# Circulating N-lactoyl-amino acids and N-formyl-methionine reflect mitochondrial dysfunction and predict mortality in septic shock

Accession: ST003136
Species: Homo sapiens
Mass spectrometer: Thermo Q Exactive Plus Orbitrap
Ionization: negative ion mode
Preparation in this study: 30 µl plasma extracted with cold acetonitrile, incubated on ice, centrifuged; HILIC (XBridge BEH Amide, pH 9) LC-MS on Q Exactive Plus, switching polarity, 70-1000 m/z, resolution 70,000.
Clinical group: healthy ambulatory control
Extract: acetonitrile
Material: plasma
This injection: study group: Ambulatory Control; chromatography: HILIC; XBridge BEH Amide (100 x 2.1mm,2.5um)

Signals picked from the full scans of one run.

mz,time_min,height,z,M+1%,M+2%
494.049,6.72,3.7e6,2,35,-
333.023,6.72,3.6e6,1,13,-
351.012,6.72,3.4e6,1,13,-
72.772,6.72,2.4e6,-,-,-
247.094,6.72,2.1e6,1,9,-
273.073,6.72,2.0e6,1,15,-
164.510,6.72,1.1e6,1,20,37
951.159,6.72,1.1e6,1,34,-
721.068,6.72,8.4e5,1,24,-
340.022,6.72,8.3e5,2,23,-
203.104,6.72,7.1e5,-,-,-
83.025,6.80,6.6e5,-,-,-
191.020,6.86,5.2e7,1,7,1
111.009,6.86,3.4e6,1,6,-
173.009,6.86,1.0e6,1,7,-
92.035,6.86,7.2e5,-,-,-
89.025,6.88,1.1e6,-,-,-
343.995,6.92,4.4e6,1,11,-
136.033,6.92,1.4e6,-,-,-
133.014,6.96,6.9e5,-,-,-
315.042,6.98,3.8e6,1,10,2
99.007,7.02,9.2e5,-,-,-
239.017,7.08,4.5e6,1,6,9
96.970,7.13,6.5e5,-,-,-
172.958,7.17,9.5e5,-,-,-
96.970,7.37,7.7e5,-,-,-
172.958,7.46,1.4e6,-,-,-
101.061,7.52,7.9e5,-,-,-
89.025,7.85,1.0e6,-,-,-
172.958,8.01,2.1e6,-,-,-
255.108,8.07,7.6e5,1,9,-
173.104,8.09,5.1e6,1,7,-
131.083,8.09,3.0e6,1,6,-
89.025,8.09,1.1e6,-,-,-
159.114,8.11,1.2e6,1,12,-
145.098,8.17,1.3e7,1,0,-
159.114,8.17,2.0e6,1,7,-
146.102,8.17,8.4e5,1,2,-
319.064,8.17,6.6e5,-,-,-
101.061,8.19,8.0e5,-,-,-
155.002,8.28,8.5e5,-,-,-
89.025,8.43,1.0e6,-,-,-
89.025,8.56,1.1e6,-,-,-
155.002,8.67,8.2e5,-,-,-
191.020,8.95,1.2e7,1,7,-
343.995,8.95,9.2e6,1,12,-
155.002,8.99,8.9e5,-,-,-
111.009,9.01,8.3e5,1,5,-
96.970,9.34,1.2e6,-,-,-
89.025,9.36,1.2e6,-,-,-
111.009,9.42,6.6e5,-,-,-
96.970,9.66,1.2e6,-,-,-
172.958,10.76,2.8e6,-,-,-
89.025,10.99,1.2e6,-,-,-
96.970,11.43,1.2e6,-,-,-
89.025,11.65,1.2e6,-,-,-
96.970,11.69,1.1e6,-,-,-
89.025,11.71,1.2e6,-,-,-
116.929,12.31,6.9e5,-,-,-
89.025,12.37,1.3e6,-,-,-
96.970,12.73,8.4e5,-,-,-
172.958,13.12,3.9e6,1,0,-
89.025,13.48,1.2e6,-,-,-
89.025,13.72,1.2e6,-,-,-
195.906,13.89,8.9e5,-,-,-
194.906,13.96,5.4e6,-,-,-
272.884,13.96,8.6e5,-,-,-
89.025,13.98,1.2e6,-,-,-
89.025,14.14,1.1e6,-,-,-
255.233,14.27,1.1e6,1,18,-
283.265,14.29,7.9e5,1,22,-
155.002,14.40,1.3e6,-,-,-
166.984,14.42,8.5e5,-,-,-
89.025,14.51,1.2e6,-,-,-
101.061,14.71,9.0e5,-,-,-
172.958,14.77,5.8e6,1,0,2
154.948,14.77,8.8e5,-,-,-
116.929,14.80,3.2e6,-,-,-
196.995,14.82,6.9e5,1,3,7
315.042,14.93,1.1e6,1,11,-
208.935,14.97,1.1e6,-,-,-
83.025,14.97,7.1e5,-,-,-
94.981,15.28,2.0e6,-,-,-
85.005,15.39,1.0e6,-,-,-
94.981,15.41,2.3e6,-,-,-
83.025,15.41,1.0e6,-,-,-
119.017,15.41,8.3e5,-,-,-
